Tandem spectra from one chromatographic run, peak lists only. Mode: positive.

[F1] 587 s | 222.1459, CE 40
ProductMz|rel. int.
74.097|65.6
100.056|76.0
105.062|66.5
119.085|100.0
176.980|78.9
222.147|87.5

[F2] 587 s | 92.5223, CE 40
ProductMz|rel. int.
60.958|100.0
72.111|80.2
89.316|79.2

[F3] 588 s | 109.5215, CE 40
ProductMz|rel. int.
72.937|5.8
74.998|3.4
77.998|4.8
86.007|5.0
87.004|100.0
90.948|3.9
96.009|30.0

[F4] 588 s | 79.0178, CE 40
ProductMz|rel. int.
50.842|20.3
52.019|49.4
56.965|40.9
58.027|21.9
60.045|100.0
60.081|20.8
60.675|18.8
61.169|20.0
65.570|20.8

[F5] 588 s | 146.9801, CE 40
ProductMz|rel. int.
56.965|5.4
63.989|5.7
64.928|86.2
97.008|8.3
123.964|100.0
124.015|50.8
136.127|4.4
142.025|8.0

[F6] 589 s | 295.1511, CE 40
ProductMz|rel. int.
65.916|39.8
84.960|45.1
91.950|44.5
118.099|42.0
123.042|94.2
181.084|81.5
295.152|100.0

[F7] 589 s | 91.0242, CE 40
ProductMz|rel. int.
56.965|100.0
67.510|42.1
72.127|9.5
76.515|25.1

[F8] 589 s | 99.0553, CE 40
ProductMz|rel. int.
56.965|100.0
70.629|62.4
72.044|90.5
76.516|86.9

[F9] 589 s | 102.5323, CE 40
ProductMz|rel. int.
56.965|100.0
60.045|2.4
61.040|6.9
79.018|27.0
88.023|32.5
97.029|3.6

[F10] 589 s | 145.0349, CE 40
ProductMz|rel. int.
56.965|4.0
60.958|7.8
62.929|59.8
78.997|3.2
81.014|3.0
84.960|19.6
90.020|15.1
97.008|30.0
99.003|2.7
99.025|3.2
102.970|3.1
121.966|84.4
122.019|100.0
145.035|2.6

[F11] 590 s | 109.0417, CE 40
ProductMz|rel. int.
72.937|5.1
74.998|3.8
77.999|4.9
86.006|11.6
87.004|100.0
90.947|3.7
95.011|3.3
96.009|24.3

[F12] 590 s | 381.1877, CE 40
ProductMz|rel. int.
58.901|99.2
69.936|97.6
181.117|99.6
358.428|100.0

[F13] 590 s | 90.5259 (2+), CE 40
ProductMz|rel. int.
52.093|14.1
56.965|100.0
67.510|28.9
76.515|68.0
84.839|15.6
101.926|20.8
139.969|15.4

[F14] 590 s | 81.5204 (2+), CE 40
ProductMz|rel. int.
51.526|18.8
53.524|18.6
54.034|33.5
56.965|100.0
67.510|36.6
76.515|26.2
78.044|19.4
78.761|19.5
86.018|19.7
95.739|21.1

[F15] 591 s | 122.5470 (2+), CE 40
ProductMz|rel. int.
56.965|91.7
58.505|13.1
67.510|45.6
70.013|10.0
76.515|42.3
79.018|98.2
79.520|4.9
85.521|3.4
88.023|100.0
88.525|4.3
90.526|5.4
97.028|7.8
99.531|5.1

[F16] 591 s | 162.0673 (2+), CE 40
ProductMz|rel. int.
54.054|20.8
56.965|26.8
67.995|22.8
80.945|33.4
84.959|100.0
92.077|30.2
116.966|54.1
139.982|47.4
140.030|88.2

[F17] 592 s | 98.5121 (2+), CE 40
ProductMz|rel. int.
56.965|83.6
57.045|81.0
72.044|25.3
73.803|12.1
83.093|13.0
87.004|100.0
96.093|13.8
113.963|28.7
115.537|17.6
130.554|16.1
131.974|19.6
159.087|14.4

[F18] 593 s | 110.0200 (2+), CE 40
ProductMz|rel. int.
72.937|4.9
75.496|2.2
76.515|2.0
77.999|4.1
85.520|2.5
86.007|3.2
86.506|6.3
87.004|100.0
87.506|4.2
90.948|2.8
96.009|28.2
97.009|3.5
98.512|5.7
113.963|32.2
131.974|20.2

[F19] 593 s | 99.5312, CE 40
ProductMz|rel. int.
55.019|59.0
56.965|100.0
83.013|48.9
92.083|71.6

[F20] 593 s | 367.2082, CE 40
ProductMz|rel. int.
58.866|20.1
60.297|17.5
65.319|18.0
76.023|19.8
80.129|17.2
106.891|19.2
113.651|19.2
119.761|18.8
367.206|100.0

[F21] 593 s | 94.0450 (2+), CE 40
ProductMz|rel. int.
50.516|2.3
59.521|20.8
60.022|2.1
62.024|3.0
68.527|13.2
69.027|2.2
71.029|100.0
71.530|13.7
72.028|7.5
77.009|2.1
80.034|53.7
80.535|9.1
81.033|2.8
82.537|10.3
91.542|2.3
100.024|3.8
118.035|4.0

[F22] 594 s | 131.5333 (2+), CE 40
ProductMz|rel. int.
56.965|17.2
60.045|7.8
67.510|4.2
72.937|3.4
76.515|32.1
77.013|5.8
77.998|3.4
78.999|2.8
85.521|32.3
86.018|4.8
87.004|63.6
87.506|6.6
88.004|58.7
88.023|19.8
88.520|3.3
89.002|11.2
90.948|2.8
96.009|16.1
97.010|100.0
97.511|5.6
97.526|3.5
98.007|28.4
98.512|6.4
99.512|20.8
100.510|5.4
106.015|13.4
108.518|8.5
109.515|2.4
113.963|11.5
115.964|17.9
116.972|8.8
117.959|3.8
118.967|2.6
133.975|14.6
135.970|2.9
138.979|4.1

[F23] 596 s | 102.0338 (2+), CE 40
ProductMz|rel. int.
56.965|100.0
58.505|9.3
59.061|9.5
60.045|34.6
61.040|12.8
67.510|44.8
76.515|53.8
79.018|20.6
85.521|7.6
88.023|40.2
97.029|6.5

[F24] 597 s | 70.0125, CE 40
ProductMz|rel. int.
69.045|100.0
70.029|6.0
70.040|3.7
70.048|7.1
70.065|12.9

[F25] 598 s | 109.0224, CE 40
ProductMz|rel. int.
72.937|5.7
74.998|2.7
77.999|4.1
86.007|10.8
87.004|100.0
95.012|2.6
96.009|21.6

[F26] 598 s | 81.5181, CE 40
ProductMz|rel. int.
54.034|27.4
56.965|100.0
67.894|14.8

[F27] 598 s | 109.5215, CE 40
ProductMz|rel. int.
72.937|6.0
74.998|2.7
77.999|3.9
84.003|2.1
86.006|5.3
87.004|100.0
90.948|4.4
96.009|29.5

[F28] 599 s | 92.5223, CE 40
ProductMz|rel. int.
84.629|100.0

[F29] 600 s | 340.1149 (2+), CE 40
ProductMz|rel. int.
53.340|12.5
93.261|15.7
118.208|15.7
154.498|15.1
305.604|100.0
314.610|29.3
346.289|15.7
402.587|16.5
673.415|19.1

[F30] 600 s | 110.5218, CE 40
ProductMz|rel. int.
55.054|2.4
56.965|3.8
72.937|8.0
77.999|3.4
87.004|100.0
88.004|3.3
88.023|2.7
90.947|2.5
96.009|25.3
97.010|12.9

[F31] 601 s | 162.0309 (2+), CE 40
ProductMz|rel. int.
56.965|27.9
72.357|23.0
77.387|24.2
84.960|34.0
107.049|30.3
128.024|24.6
139.983|25.2
144.045|100.0
287.291|24.7
298.749|22.3

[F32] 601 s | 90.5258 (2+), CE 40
ProductMz|rel. int.
56.965|100.0
56.968|13.7
57.843|12.4
59.417|12.2
63.310|11.4
67.510|21.0
72.191|11.0
76.515|30.1
83.066|11.1
94.721|10.5
97.074|10.4
101.436|12.8
117.010|10.0
140.674|10.8
172.009|13.5
179.103|12.1

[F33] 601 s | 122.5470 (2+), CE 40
ProductMz|rel. int.
56.965|89.7
58.505|12.4
67.510|46.0
70.013|9.4
76.515|41.7
79.018|96.1
79.520|3.0
85.521|4.4
88.023|100.0
88.525|4.4
90.526|5.8
97.029|7.4
99.531|5.7

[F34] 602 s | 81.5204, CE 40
ProductMz|rel. int.
54.034|90.1
56.965|100.0
56.999|46.0
67.510|53.1
76.515|74.1
76.702|36.6

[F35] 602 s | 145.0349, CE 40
ProductMz|rel. int.
56.965|8.3
60.958|3.4
62.929|68.7
78.997|9.4
81.014|7.6
84.960|13.1
90.020|12.1
97.008|24.2
99.004|3.6
100.112|3.0
102.970|2.2
121.966|100.0
122.019|88.8
145.034|2.3

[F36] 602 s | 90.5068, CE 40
ProductMz|rel. int.
56.965|100.0
63.476|11.1
67.510|44.0
68.619|9.1
76.162|10.2
76.515|26.1

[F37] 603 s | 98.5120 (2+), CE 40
ProductMz|rel. int.
56.965|100.0
57.045|61.5
57.053|18.5
60.691|13.5
70.433|15.2
71.049|62.3
71.061|13.1
72.044|19.9
76.515|18.6
87.004|59.8
113.963|17.0
116.995|20.2
131.974|19.5
184.433|16.1

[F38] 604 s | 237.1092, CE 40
ProductMz|rel. int.
78.574|54.8
92.228|63.1
95.093|50.6
99.831|61.1
110.196|64.6
123.288|51.5
137.455|55.0
205.615|54.8
237.111|100.0

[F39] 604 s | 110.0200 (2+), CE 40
ProductMz|rel. int.
72.937|4.9
76.515|2.9
77.999|4.2
86.506|5.6
87.004|100.0
87.506|4.5
88.004|2.7
90.947|3.1
96.009|28.6
97.009|5.9
98.512|7.8
113.963|30.7
115.964|2.3
131.974|19.6

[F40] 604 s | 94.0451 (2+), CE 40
ProductMz|rel. int.
50.516|3.3
59.521|19.0
60.022|2.2
62.024|3.4
68.527|12.8
69.027|2.1
71.029|100.0
71.530|12.9
72.028|8.2
80.034|53.6
80.535|8.6
81.033|3.7
82.537|10.4
83.038|2.3
100.024|3.4
118.035|3.9

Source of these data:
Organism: Canis lupus familiaris
Mass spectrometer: Thermo Q Exactive Orbitrap
Material: serum
Sample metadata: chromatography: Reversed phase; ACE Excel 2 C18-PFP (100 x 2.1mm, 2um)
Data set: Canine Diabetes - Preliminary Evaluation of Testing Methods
